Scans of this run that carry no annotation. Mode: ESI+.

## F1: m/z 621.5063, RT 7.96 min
368.3412:100 111.1219:79 303.0649:62 323.1383:62 317.1849:59 387.1703:59 619.3890:41

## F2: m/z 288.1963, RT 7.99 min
175.0622:100 286.1735:96 198.0918:77 146.0529:57 188.0675:41 147.0647:39 159.0617:39 186.0564:29 200.0692:28 162.0661:26 187.0530:19 117.0610:19 189.0634:19 273.1373:19

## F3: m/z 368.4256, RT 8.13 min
368.4256:100 268.1713:7 95.0848:6 225.1750:5 366.3310:5 247.8920:5 365.2811:4 285.0139:4 324.3182:3

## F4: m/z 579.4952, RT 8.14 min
577.4778:100 579.4901:56 508.3958:10 271.1754:10 518.3899:9 345.3146:8 577.8891:7 342.3126:7 298.3485:6 513.4385:6 503.3209:6 576.9318:6 283.2626:5 576.5798:5

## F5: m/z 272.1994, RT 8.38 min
272.1975:100 159.0634:38 184.0769:30 270.1908:22 173.0817:14 172.0807:14 175.0579:12 226.1216:9 186.0842:8 185.0770:8 188.0851:7 199.8731:7

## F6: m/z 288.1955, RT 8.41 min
288.1914:100 286.1752:59 175.0615:42 186.0541:23 159.0741:12 147.0632:11 146.0524:11 188.0719:7 201.0821:7 187.0634:6 199.1247:6 172.0766:6 184.0785:5 145.0451:5

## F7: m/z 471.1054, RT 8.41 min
172.1124:100 467.2784:15 173.1233:14 308.0352:13 175.1420:12 230.1358:12 210.0744:11 268.0232:11 287.1681:10 368.3425:9 469.3474:9

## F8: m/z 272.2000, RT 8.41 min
272.2025:100 270.1768:37 184.0738:28 185.0826:23 159.0650:16 160.0615:15 168.0700:8 172.1032:8 175.0492:8 172.8550:7 186.0883:6 199.1255:6 141.0732:6 198.0925:6

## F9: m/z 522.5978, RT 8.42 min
298.3456:100 270.3154:56 519.4606:37 299.3711:32 353.3534:29 238.1233:28 338.3356:25 268.3050:23 187.1157:21 342.2747:19 290.0810:19 444.2559:19

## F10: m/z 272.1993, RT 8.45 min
272.1995:100 270.1855:48 184.0755:43 159.0657:29 175.0575:24 185.0805:23 168.0801:15 198.0978:15 172.0761:13 199.0984:10 158.0918:8 244.1807:6 160.0637:6 170.0507:5

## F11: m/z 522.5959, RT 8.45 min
522.5892:100 270.3167:11 298.3485:7 283.1960:6 204.1030:6 520.4575:5 519.4602:5 271.3202:4 271.8875:4 173.0142:4 481.3399:4 260.1818:4 249.9079:3

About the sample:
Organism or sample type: Pseudomonas aeruginosa
Instrument: microTOF LC
Study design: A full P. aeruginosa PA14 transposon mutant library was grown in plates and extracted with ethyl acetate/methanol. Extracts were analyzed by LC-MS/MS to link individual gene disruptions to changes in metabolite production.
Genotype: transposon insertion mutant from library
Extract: ethyl acetate/methanol
Strain: PA14
Title: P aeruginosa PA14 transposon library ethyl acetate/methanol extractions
